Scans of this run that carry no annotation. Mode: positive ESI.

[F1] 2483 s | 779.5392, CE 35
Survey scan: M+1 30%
(761.0221,367)
(705.4802,208)
(681.5374,191)
(667.1957,354)
(584.7272,200)
(519.5375,301)
(518.2637,1000)
(501.3040,251)
(500.5410,773)
(437.2291,321)

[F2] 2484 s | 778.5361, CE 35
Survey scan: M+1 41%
(759.9517,267)
(747.8221,154)
(730.8661,339)
(727.3577,600)
(635.3393,180)
(615.7955,414)
(558.3183,604)
(518.2919,811)
(500.3762,1000)
(357.2607,180)

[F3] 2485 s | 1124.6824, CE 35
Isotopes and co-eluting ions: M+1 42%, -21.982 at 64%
(1106.6642,222)
(1105.6606,215)
(1096.6488,34)
(1095.6008,28)
(1066.5862,1000)
(1065.6564,946)
(1038.6631,42)
(1037.6587,27)
(995.6370,66)
(994.5527,79)

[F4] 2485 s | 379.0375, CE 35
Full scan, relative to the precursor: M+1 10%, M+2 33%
(311.0142,1000)
(309.9918,311)

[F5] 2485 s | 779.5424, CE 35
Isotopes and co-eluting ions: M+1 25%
(770.5082,205)
(761.3592,462)
(721.3729,196)
(667.4253,321)
(595.5306,207)
(519.3553,1000)
(501.4254,477)
(437.4913,194)
(403.8809,220)
(341.2778,148)

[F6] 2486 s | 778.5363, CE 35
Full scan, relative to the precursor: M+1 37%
(760.1707,291)
(676.3506,203)
(665.7236,516)
(665.0792,270)
(654.8669,131)
(631.6450,458)
(518.3451,231)
(517.5085,487)
(500.2813,1000)
(444.3969,249)

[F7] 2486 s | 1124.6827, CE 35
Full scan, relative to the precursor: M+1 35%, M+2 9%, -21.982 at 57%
(1106.6646,249)
(1105.6819,219)
(1096.6399,39)
(1095.5813,25)
(1066.6211,1000)
(1065.6467,846)
(1038.5981,47)
(1037.6006,31)
(995.6094,74)
(994.5662,70)

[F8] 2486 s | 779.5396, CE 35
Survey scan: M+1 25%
(761.2015,254)
(747.5646,225)
(667.0178,401)
(578.3338,312)
(518.4857,652)
(501.4623,1000)
(500.3766,783)
(437.3788,275)
(403.9872,235)
(387.2513,297)

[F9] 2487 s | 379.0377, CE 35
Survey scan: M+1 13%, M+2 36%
(310.9883,1000)
(310.0028,294)

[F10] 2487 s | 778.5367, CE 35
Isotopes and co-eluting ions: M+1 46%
(759.4116,158)
(719.6500,611)
(679.6808,778)
(666.6320,368)
(603.2286,395)
(597.7065,272)
(570.2903,172)
(518.5216,379)
(500.2053,1000)
(490.0235,200)

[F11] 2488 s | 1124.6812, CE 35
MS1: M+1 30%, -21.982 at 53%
(1106.6744,233)
(1105.6801,183)
(1096.7145,42)
(1095.5994,30)
(1066.6494,1000)
(1065.6802,787)
(1038.6925,30)
(1037.6372,23)
(995.6306,72)
(994.5790,50)

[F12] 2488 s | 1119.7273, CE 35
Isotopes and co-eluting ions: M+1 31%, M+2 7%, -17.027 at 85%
(1091.8650,400)
(1077.1287,250)
(1034.7883,344)
(1008.7689,1000)
(962.8500,332)
(818.0946,255)
(780.6206,446)
(736.4324,382)
(554.2351,290)
(513.1754,223)

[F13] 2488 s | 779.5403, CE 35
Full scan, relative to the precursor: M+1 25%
(761.6329,148)
(667.2757,165)
(659.5261,134)
(617.1533,266)
(595.7285,185)
(519.5518,250)
(518.2243,532)
(501.4421,448)
(500.2821,1000)
(283.1613,197)

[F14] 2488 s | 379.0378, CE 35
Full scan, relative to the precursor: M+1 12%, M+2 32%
(310.9663,1000)
(309.9695,317)

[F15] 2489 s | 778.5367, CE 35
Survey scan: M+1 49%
(761.6479,74)
(759.7041,55)
(732.1980,62)
(716.4709,54)
(639.4068,114)
(560.6525,63)
(521.6525,73)
(518.3597,498)
(500.4058,1000)
(250.1034,97)

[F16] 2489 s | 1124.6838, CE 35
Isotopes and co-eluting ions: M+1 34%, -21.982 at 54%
(1106.6326,222)
(1105.6606,172)
(1096.7280,27)
(1067.6139,26)
(1066.6554,1000)
(1065.6924,695)
(1038.6870,45)
(995.6830,81)
(994.6323,47)
(863.5410,24)

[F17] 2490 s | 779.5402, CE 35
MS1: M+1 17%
(761.3439,171)
(733.5453,140)
(719.2059,130)
(596.2664,138)
(519.4764,223)
(518.3342,341)
(501.4903,359)
(500.4587,1000)
(361.2178,166)
(327.1648,187)

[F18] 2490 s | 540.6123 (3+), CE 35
(736.4713,790)
(728.0318,382)
(523.4233,727)
(509.1215,907)
(481.9744,311)
(481.1920,217)
(477.4841,210)
(355.2609,525)
(327.3568,1000)
(288.6274,200)

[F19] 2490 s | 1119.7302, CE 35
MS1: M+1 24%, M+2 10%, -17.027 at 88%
(1092.8389,580)
(1091.7661,1000)
(1089.7975,477)
(1076.0958,538)
(1050.7329,610)
(1009.7778,374)
(963.1107,456)
(862.3372,525)
(764.5624,357)
(649.0976,391)

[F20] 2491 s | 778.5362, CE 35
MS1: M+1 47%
(760.6724,182)
(752.7255,361)
(731.9726,140)
(722.3088,275)
(650.2302,175)
(518.6936,167)
(518.0822,444)
(501.4138,186)
(500.2939,1000)
(255.2319,172)

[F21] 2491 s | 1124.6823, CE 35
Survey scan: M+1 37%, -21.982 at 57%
(1106.5959,258)
(1105.6331,231)
(1096.6545,35)
(1095.6676,36)
(1066.6282,1000)
(1065.7085,959)
(1038.6813,35)
(1037.6315,32)
(995.6091,70)
(994.6104,75)

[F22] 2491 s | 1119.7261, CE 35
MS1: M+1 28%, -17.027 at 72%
(1101.3336,1000)
(1059.7388,437)
(1057.6614,536)
(1022.7686,578)
(1009.7190,773)
(994.0836,735)
(963.3774,372)
(956.8237,711)
(921.3108,438)
(796.7087,469)

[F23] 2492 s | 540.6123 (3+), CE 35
(757.0475,476)
(736.4912,1000)
(626.4745,282)
(525.3806,258)
(523.4892,364)
(522.3786,856)
(480.2729,798)
(456.0311,258)
(405.2202,256)
(251.0963,262)

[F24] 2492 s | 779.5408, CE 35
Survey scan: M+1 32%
(768.2325,227)
(663.4796,182)
(582.3317,167)
(563.4885,246)
(519.3621,188)
(518.4384,653)
(501.4264,284)
(500.3117,1000)
(441.3267,209)
(339.3322,169)

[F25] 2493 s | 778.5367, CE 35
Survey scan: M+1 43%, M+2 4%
(761.5745,155)
(760.1601,525)
(745.1658,469)
(679.5414,193)
(666.5645,263)
(665.8784,209)
(633.6063,157)
(539.2570,186)
(518.4581,1000)
(500.4017,858)

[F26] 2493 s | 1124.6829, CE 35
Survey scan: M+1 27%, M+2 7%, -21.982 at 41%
(1106.6775,201)
(1105.8539,109)
(1096.7764,36)
(1067.6201,17)
(1066.6403,1000)
(1065.6411,370)
(1038.6792,26)
(995.6077,71)
(994.4742,29)
(899.7247,18)

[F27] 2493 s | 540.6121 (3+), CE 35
(523.5450,1000)
(522.3710,962)
(513.3464,512)
(512.3892,294)
(461.2266,374)
(453.0523,366)
(404.6661,656)
(327.1786,593)
(249.2119,429)
(197.2026,789)

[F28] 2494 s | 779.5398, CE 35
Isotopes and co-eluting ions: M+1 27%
(667.2958,99)
(613.8012,93)
(595.3859,110)
(519.5905,176)
(518.3815,1000)
(504.9609,105)
(501.3575,280)
(500.3154,800)
(495.5706,174)
(437.3973,213)

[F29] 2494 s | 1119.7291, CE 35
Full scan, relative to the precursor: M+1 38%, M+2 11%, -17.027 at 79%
(1091.6533,958)
(1061.5178,880)
(1055.8381,869)
(1020.7476,317)
(916.6398,442)
(819.1115,323)
(810.8641,1000)
(799.6219,477)
(736.5085,269)
(488.4826,432)

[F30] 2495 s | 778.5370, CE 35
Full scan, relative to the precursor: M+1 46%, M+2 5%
(717.3487,96)
(699.7377,82)
(666.4305,202)
(665.6959,98)
(595.3669,144)
(535.7144,84)
(518.2779,341)
(500.3372,1000)
(489.2719,56)
(478.0345,122)

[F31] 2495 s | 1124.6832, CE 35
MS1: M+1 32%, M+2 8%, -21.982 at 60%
(1106.6494,267)
(1105.6487,159)
(1096.6429,36)
(1095.6562,24)
(1066.6506,1000)
(1065.6770,703)
(1038.6392,41)
(1037.6274,29)
(995.5785,81)
(994.5256,60)

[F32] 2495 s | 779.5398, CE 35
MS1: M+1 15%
(761.3151,412)
(718.5926,430)
(681.8336,249)
(667.2626,379)
(618.4800,245)
(518.3087,932)
(501.5724,549)
(500.2499,1000)
(437.2551,249)
(395.4724,353)

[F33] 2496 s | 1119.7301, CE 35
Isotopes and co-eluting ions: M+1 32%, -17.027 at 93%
(1092.6401,326)
(1062.5389,189)
(1008.2186,349)
(948.8960,336)
(910.6747,435)
(907.7616,295)
(877.1462,147)
(811.1644,1000)
(802.9723,564)
(777.2666,429)

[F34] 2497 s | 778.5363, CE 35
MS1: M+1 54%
(768.7657,349)
(760.5378,460)
(759.5437,367)
(742.0137,268)
(595.5622,170)
(518.2272,1000)
(505.0128,113)
(500.4426,861)
(430.0206,157)
(259.2003,131)

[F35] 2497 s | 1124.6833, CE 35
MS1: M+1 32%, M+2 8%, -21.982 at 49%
(1106.6680,236)
(1105.6763,208)
(1096.7769,31)
(1095.6702,32)
(1066.5984,1000)
(1065.6400,890)
(1038.6421,32)
(1037.6423,29)
(995.6576,71)
(994.5580,68)

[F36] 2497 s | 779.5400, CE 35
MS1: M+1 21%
(677.6271,104)
(667.4332,125)
(649.1352,61)
(615.2987,70)
(519.3549,397)
(518.3670,640)
(501.3101,251)
(500.3996,1000)
(444.2170,65)
(436.7081,103)

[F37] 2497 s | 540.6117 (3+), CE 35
(736.9593,339)
(728.3735,497)
(626.2749,1000)
(523.0833,785)
(508.8516,501)
(467.4934,509)
(459.3893,370)
(397.3947,349)
(281.7021,346)
(249.3565,332)

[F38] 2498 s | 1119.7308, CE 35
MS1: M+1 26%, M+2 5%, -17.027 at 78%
(1100.8760,331)
(1091.6768,704)
(1034.6858,282)
(962.6659,334)
(930.4254,305)
(924.5010,497)
(919.1108,302)
(811.3260,1000)
(653.4556,465)
(544.4805,282)

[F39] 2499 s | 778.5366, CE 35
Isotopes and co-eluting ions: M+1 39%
(760.4762,150)
(759.8377,211)
(700.4882,161)
(691.3604,187)
(666.2366,380)
(647.2326,232)
(535.2023,148)
(518.2386,531)
(500.4914,1000)
(265.0002,280)

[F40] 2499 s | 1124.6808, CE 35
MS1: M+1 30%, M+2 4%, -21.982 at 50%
(1106.6340,249)
(1105.6771,161)
(1096.6541,32)
(1095.6460,25)
(1066.6307,1000)
(1065.7129,724)
(1038.7358,33)
(995.6687,76)
(994.6067,55)
(863.4994,21)

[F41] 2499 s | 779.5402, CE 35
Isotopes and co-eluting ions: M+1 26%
(761.0715,212)
(688.1129,437)
(562.3236,194)
(552.0916,195)
(519.3910,297)
(518.2268,742)
(501.3577,1000)
(500.2385,892)
(437.3555,466)
(403.9203,207)

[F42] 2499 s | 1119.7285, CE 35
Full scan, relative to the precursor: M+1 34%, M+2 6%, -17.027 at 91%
(1101.6815,477)
(1092.5425,656)
(962.6805,625)
(943.4384,683)
(877.4065,694)
(810.4658,589)
(768.4146,1000)
(763.8075,810)
(749.4472,639)
(722.4254,638)

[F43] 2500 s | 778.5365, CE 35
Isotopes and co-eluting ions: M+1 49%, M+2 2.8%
(759.6275,141)
(742.2420,89)
(727.7363,196)
(595.5425,89)
(538.7309,117)
(518.5179,330)
(500.3725,1000)
(468.4559,61)
(335.3964,90)
(268.0114,87)

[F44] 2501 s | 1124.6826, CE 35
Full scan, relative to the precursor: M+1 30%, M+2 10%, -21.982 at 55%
(1106.6646,252)
(1105.6542,147)
(1096.6791,37)
(1095.6053,25)
(1066.5857,1000)
(1065.6423,661)
(1038.6124,38)
(1037.6387,25)
(995.6462,61)
(994.5831,50)

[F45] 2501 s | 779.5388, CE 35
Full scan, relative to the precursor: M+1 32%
(761.1765,824)
(743.4056,582)
(730.6873,440)
(680.9820,342)
(660.4984,383)
(596.8575,335)
(519.4372,1000)
(518.4474,630)
(501.3770,720)
(500.4420,976)

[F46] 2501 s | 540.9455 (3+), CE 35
(1066.3994,31)
(737.6329,33)
(736.7372,1000)
(680.4072,36)
(679.7374,27)
(583.3760,25)
(497.9059,78)
(491.2845,65)
(456.1754,33)
(407.2944,32)

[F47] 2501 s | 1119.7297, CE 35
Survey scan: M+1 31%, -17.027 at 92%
(1101.5079,349)
(1089.6011,399)
(1075.4407,335)
(1031.9442,415)
(1007.7042,220)
(896.7200,274)
(893.6682,330)
(810.9159,1000)
(777.3170,284)
(770.6414,240)

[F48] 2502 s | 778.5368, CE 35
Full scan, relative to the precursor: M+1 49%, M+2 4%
(759.7664,85)
(720.3798,17)
(699.6830,93)
(680.1740,208)
(659.5982,48)
(632.4327,44)
(595.6406,131)
(518.1040,443)
(500.3953,1000)

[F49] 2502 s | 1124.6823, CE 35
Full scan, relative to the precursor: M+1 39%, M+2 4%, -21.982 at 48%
(1106.6577,250)
(1105.6648,240)
(1096.6820,46)
(1095.5940,37)
(1066.5924,991)
(1065.6523,1000)
(1038.6799,33)
(1037.6843,34)
(995.6555,70)
(994.5568,75)

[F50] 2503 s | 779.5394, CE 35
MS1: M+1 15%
(761.3495,100)
(747.2816,126)
(733.5441,104)
(666.7595,93)
(567.2410,123)
(518.2722,903)
(505.8182,91)
(502.9083,155)
(500.4935,1000)
(437.1324,134)

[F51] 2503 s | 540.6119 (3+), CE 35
(522.6370,233)
(510.9919,404)
(509.7194,294)
(506.1071,1000)
(489.8544,797)
(437.6815,290)
(422.2859,247)
(327.2563,367)
(309.6882,242)
(183.2803,282)

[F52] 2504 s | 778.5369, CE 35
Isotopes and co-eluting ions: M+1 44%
(760.3903,204)
(741.4819,82)
(707.4736,102)
(680.7295,151)
(665.6553,228)
(615.7350,269)
(561.5884,109)
(518.5215,133)
(500.3135,1000)
(282.2876,90)

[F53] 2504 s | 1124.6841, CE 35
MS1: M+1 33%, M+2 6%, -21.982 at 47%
(1106.6511,256)
(1105.6290,161)
(1096.6571,32)
(1095.6138,32)
(1066.6414,1000)
(1065.6890,777)
(1038.6724,42)
(1037.6761,21)
(995.6780,64)
(994.5680,56)

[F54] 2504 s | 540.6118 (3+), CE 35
(736.5647,1000)
(484.5266,123)
(482.6492,135)
(460.1448,251)
(393.8997,198)
(373.3502,124)
(326.9689,511)
(265.3310,234)
(215.5421,269)
(186.2799,136)

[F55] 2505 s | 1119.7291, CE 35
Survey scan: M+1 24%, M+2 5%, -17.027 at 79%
(1091.7327,634)
(1071.6543,359)
(994.8113,436)
(985.7865,507)
(962.4774,329)
(958.6403,803)
(948.2960,757)
(910.3514,476)
(785.6416,364)
(654.2887,1000)

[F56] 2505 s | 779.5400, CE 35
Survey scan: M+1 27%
(762.4007,264)
(761.4164,374)
(760.5887,245)
(756.6797,233)
(693.5115,166)
(519.5049,352)
(518.2780,1000)
(501.3702,398)
(500.3467,857)
(437.2111,479)

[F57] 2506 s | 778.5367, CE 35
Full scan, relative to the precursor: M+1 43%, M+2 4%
(734.7455,162)
(595.0566,171)
(593.6358,198)
(519.7691,214)
(518.5398,411)
(516.8423,225)
(500.5439,1000)
(407.8254,227)
(326.3447,246)
(222.9700,180)

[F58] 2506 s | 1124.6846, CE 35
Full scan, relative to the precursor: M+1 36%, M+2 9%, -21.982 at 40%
(1106.6705,243)
(1105.6919,168)
(1096.6736,32)
(1066.5811,1000)
(1065.6099,692)
(1038.6460,39)
(1037.6230,25)
(995.5708,68)
(994.5811,64)
(863.5348,25)

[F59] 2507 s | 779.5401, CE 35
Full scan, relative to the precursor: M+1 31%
(761.2984,391)
(667.5004,293)
(579.2970,259)
(550.3818,349)
(519.3475,1000)
(518.2529,397)
(501.4326,385)
(500.2698,854)
(487.2224,277)
(437.1028,288)

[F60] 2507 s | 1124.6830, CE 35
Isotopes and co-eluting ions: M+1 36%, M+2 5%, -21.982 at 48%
(1106.7361,256)
(1105.6649,92)
(1096.6731,39)
(1066.6005,1000)
(1065.6062,475)
(1038.6355,44)
(995.6130,64)
(994.5010,36)
(899.6416,19)
(864.5549,24)

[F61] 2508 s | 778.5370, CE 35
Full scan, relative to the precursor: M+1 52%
(760.9149,172)
(759.9670,218)
(665.9843,229)
(603.3422,162)
(570.2775,180)
(554.2768,198)
(518.4806,402)
(500.3847,1000)
(431.0994,139)
(328.1757,160)

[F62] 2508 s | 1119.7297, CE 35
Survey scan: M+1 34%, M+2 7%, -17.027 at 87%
(1092.7881,621)
(1075.5865,395)
(1008.5292,1000)
(1005.5199,493)
(957.3447,611)
(940.4846,554)
(914.5028,894)
(819.6495,635)
(810.4535,521)
(459.2429,398)

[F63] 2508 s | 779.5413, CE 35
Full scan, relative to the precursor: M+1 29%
(743.1907,111)
(721.6364,184)
(585.8851,276)
(553.5817,127)
(519.3392,340)
(518.2368,276)
(501.5962,146)
(500.3270,1000)
(481.3530,109)
(342.7579,147)

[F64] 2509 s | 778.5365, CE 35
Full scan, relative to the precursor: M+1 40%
(748.6851,219)
(666.4526,214)
(596.3450,132)
(537.1807,135)
(518.4039,555)
(500.3116,1000)
(430.9122,381)
(404.1215,201)
(363.8561,100)
(268.1604,189)

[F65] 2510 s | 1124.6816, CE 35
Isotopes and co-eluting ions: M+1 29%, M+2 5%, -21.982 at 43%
(1106.6262,241)
(1105.6504,238)
(1096.6036,49)
(1095.6321,38)
(1066.6268,1000)
(1065.7042,977)
(1038.7002,32)
(995.7113,67)
(994.5465,66)
(863.4788,31)

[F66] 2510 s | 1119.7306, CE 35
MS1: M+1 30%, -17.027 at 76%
(1091.5959,616)
(1075.6897,399)
(1055.2930,463)
(962.3666,360)
(810.8766,1000)
(777.1848,303)
(750.6284,490)
(730.7172,378)
(651.3331,417)
(449.4851,336)

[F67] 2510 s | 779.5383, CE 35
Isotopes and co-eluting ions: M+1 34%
(761.1381,344)
(713.8597,481)
(691.5398,362)
(667.1042,551)
(519.2362,671)
(501.3313,490)
(500.5974,1000)
(492.3143,247)
(437.4125,523)
(429.9534,340)

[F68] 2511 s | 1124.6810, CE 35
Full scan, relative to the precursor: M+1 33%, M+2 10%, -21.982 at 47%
(1106.6027,262)
(1105.6332,165)
(1096.7997,35)
(1095.7827,43)
(1066.6550,1000)
(1065.6965,831)
(1038.6890,31)
(1037.6052,36)
(995.6248,65)
(994.6143,69)

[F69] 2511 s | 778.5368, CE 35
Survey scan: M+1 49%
(742.2648,243)
(703.8787,324)
(699.5150,168)
(665.9984,103)
(595.4327,591)
(579.2791,273)
(558.7017,237)
(518.1996,716)
(500.4697,1000)
(330.1212,322)

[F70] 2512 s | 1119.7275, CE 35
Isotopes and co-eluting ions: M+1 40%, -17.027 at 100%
(1091.4863,501)
(1075.2166,1000)
(988.7808,385)
(943.1613,422)
(920.8070,383)
(910.4355,381)
(875.2965,564)
(732.6369,300)
(727.0969,650)
(667.5070,625)

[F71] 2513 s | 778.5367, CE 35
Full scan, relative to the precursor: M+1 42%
(760.8575,250)
(760.0594,174)
(665.4084,239)
(648.7602,152)
(595.4590,278)
(581.6722,202)
(554.0405,483)
(518.4095,552)
(500.5718,1000)
(470.1868,146)

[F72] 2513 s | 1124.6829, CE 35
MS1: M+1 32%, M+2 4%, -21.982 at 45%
(1106.6334,237)
(1105.6605,223)
(1096.5963,37)
(1095.6034,34)
(1066.6328,982)
(1065.6659,1000)
(1038.6208,40)
(1037.6263,27)
(995.5596,57)
(994.5513,83)

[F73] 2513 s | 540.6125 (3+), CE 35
(522.6483,1000)
(519.6954,684)
(510.3264,355)
(498.2541,416)
(496.3914,515)
(493.8560,417)
(484.1516,515)
(467.6822,994)
(440.4373,396)
(327.2355,727)

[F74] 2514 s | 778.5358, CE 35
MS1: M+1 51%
(761.3221,128)
(760.5493,216)
(698.5714,142)
(518.3773,692)
(500.4534,1000)
(422.7816,124)
(403.1158,178)
(319.0170,124)
(253.1124,174)
(223.0060,113)

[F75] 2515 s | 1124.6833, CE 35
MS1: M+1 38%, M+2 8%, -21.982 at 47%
(1106.6284,240)
(1105.6036,127)
(1096.6062,37)
(1067.6428,27)
(1066.6246,1000)
(1065.6423,561)
(1038.6213,50)
(1037.7007,23)
(995.5627,60)
(994.5735,40)

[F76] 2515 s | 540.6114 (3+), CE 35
(736.4094,1000)
(531.5054,255)
(524.2319,107)
(522.2929,159)
(509.5229,132)
(484.1677,161)
(466.2535,181)
(327.3066,213)
(284.1330,98)
(211.0421,97)

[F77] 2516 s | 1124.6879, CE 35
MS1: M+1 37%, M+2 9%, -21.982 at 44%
(1106.6245,269)
(1105.6642,158)
(1096.7472,33)
(1095.6051,27)
(1066.6389,1000)
(1065.6764,724)
(1038.6573,38)
(1037.6544,31)
(995.6284,70)
(994.6274,57)

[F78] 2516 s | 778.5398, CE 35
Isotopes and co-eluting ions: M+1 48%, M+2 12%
(760.3517,214)
(724.0692,100)
(699.9150,176)
(670.1545,104)
(616.3864,109)
(595.4429,109)
(518.2805,448)
(500.2280,1000)
(418.3317,115)
(280.8295,97)

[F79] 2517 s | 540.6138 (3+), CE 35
(533.1078,525)
(523.4262,1000)
(522.4803,709)
(512.2691,364)
(497.1228,383)
(483.0517,450)
(467.2624,390)
(374.3079,789)
(340.5544,276)
(226.9725,469)

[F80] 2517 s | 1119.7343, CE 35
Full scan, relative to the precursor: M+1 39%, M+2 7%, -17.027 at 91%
(1101.8512,539)
(1061.7299,349)
(1008.8630,718)
(988.5205,363)
(978.7334,1000)
(910.6090,653)
(847.2902,428)
(811.0299,409)
(794.6725,425)
(736.5292,972)

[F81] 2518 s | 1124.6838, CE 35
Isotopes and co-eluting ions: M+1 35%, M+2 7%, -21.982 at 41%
(1106.6263,243)
(1105.6768,74)
(1096.7886,37)
(1067.5798,22)
(1066.6034,1000)
(1065.5864,324)
(1038.6779,31)
(995.5835,53)
(994.7324,33)
(864.6176,17)

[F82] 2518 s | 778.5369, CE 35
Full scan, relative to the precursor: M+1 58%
(760.5063,861)
(731.9751,1000)
(702.8986,275)
(553.1899,277)
(518.4790,533)
(500.5490,275)
(499.9219,889)
(459.3183,296)
(441.5396,494)
(280.8351,352)

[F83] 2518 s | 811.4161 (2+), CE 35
(1222.5645,66)
(1165.6018,141)
(1164.6935,129)
(788.4985,219)
(737.5071,176)
(736.7010,1000)
(722.7198,158)
(680.5048,401)
(679.8168,218)
(666.1089,141)

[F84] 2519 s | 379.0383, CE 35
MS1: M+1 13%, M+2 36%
(310.9746,1000)
(310.0429,381)

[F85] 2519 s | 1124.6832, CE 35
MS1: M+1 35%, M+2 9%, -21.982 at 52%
(1106.6252,248)
(1105.6489,170)
(1096.6357,31)
(1095.5859,28)
(1066.6213,1000)
(1065.6266,740)
(1038.6500,41)
(1037.6567,27)
(995.6028,69)
(994.6067,60)

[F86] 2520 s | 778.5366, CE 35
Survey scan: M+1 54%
(760.3417,389)
(719.9789,127)
(664.8386,326)
(615.8144,373)
(601.2464,199)
(518.1896,1000)
(500.4767,412)
(464.3746,156)
(430.1562,315)
(265.3068,627)

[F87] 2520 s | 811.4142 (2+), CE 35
(1165.5448,145)
(1164.5007,96)
(788.2729,158)
(737.5453,240)
(736.7390,1000)
(728.0450,79)
(722.6995,100)
(680.9783,136)
(680.1964,575)
(666.5243,128)

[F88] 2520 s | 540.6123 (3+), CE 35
(736.2432,592)
(521.9260,1000)
(512.4807,786)
(491.8496,571)
(467.5001,609)
(451.2190,507)
(404.8964,926)
(353.5174,461)
(327.4043,780)
(179.1867,644)

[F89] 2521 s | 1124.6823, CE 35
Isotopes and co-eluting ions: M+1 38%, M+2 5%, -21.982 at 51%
(1106.6471,272)
(1105.6296,218)
(1096.7325,39)
(1095.6014,29)
(1066.6270,1000)
(1065.6932,987)
(1038.6443,45)
(1037.6561,36)
(995.6052,73)
(994.5952,76)

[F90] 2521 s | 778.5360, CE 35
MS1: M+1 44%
(745.5344,290)
(692.4814,185)
(666.5595,190)
(554.0999,318)
(552.1734,132)
(518.3712,651)
(513.3304,197)
(500.3207,1000)
(472.4304,144)
(453.2288,148)

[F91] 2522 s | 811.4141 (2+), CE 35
(1165.5814,189)
(1164.5469,185)
(793.1829,111)
(788.1642,252)
(737.0508,1000)
(736.3066,594)
(722.7163,171)
(680.9905,153)
(680.0953,673)
(666.1137,156)

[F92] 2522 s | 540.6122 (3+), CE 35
(523.3771,979)
(520.1882,1000)
(513.3687,514)
(483.3996,622)
(442.2177,546)
(439.9838,465)
(389.1842,825)
(377.8531,729)
(327.4463,404)
(219.4508,595)

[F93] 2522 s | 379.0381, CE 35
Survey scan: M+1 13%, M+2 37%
(311.0112,1000)
(309.9999,294)

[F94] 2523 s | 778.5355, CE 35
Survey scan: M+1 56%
(760.1240,863)
(743.1061,382)
(719.9850,506)
(700.6113,318)
(695.1322,549)
(595.4375,308)
(561.6477,453)
(518.2999,865)
(500.0854,1000)
(465.0751,423)

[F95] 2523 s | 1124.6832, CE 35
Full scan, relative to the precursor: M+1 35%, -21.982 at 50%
(1106.6575,268)
(1105.6793,238)
(1096.7615,33)
(1095.5625,36)
(1066.6437,979)
(1065.6614,1000)
(1038.6847,40)
(1037.6421,34)
(995.7029,72)
(994.5665,78)

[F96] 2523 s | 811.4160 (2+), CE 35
(1165.5890,122)
(1164.5437,137)
(1066.5027,65)
(788.3514,217)
(737.4577,209)
(736.6077,1000)
(722.7580,128)
(680.5209,305)
(679.8027,245)
(666.1334,122)

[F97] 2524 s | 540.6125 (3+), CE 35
(736.7232,1000)
(680.2176,51)
(582.9017,31)
(525.9598,58)
(523.3392,52)
(520.1324,40)
(498.5620,28)
(497.7547,46)
(491.2431,25)
(458.3951,28)

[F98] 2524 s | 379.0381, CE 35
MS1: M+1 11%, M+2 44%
(311.0091,1000)
(310.0096,314)

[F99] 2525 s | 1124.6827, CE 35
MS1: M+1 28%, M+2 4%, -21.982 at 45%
(1106.6901,290)
(1105.6733,164)
(1096.7349,32)
(1095.6420,32)
(1066.6011,1000)
(1065.6240,798)
(1038.6084,35)
(1037.6052,26)
(995.6128,72)
(994.5380,69)

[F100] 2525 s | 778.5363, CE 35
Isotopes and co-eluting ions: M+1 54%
(759.3381,66)
(666.7888,162)
(665.2886,148)
(661.1595,141)
(595.5178,204)
(505.0536,145)
(504.1556,62)
(500.3830,1000)
(356.9675,164)
(322.1612,259)

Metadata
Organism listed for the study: Brassica oleracea var. capitata
MS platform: LTQ-FT (Thermo Fisher Scientific)
Run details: cultivar: T-767; organism: Brassica oleracea var. capitata; tissue: leaf
Data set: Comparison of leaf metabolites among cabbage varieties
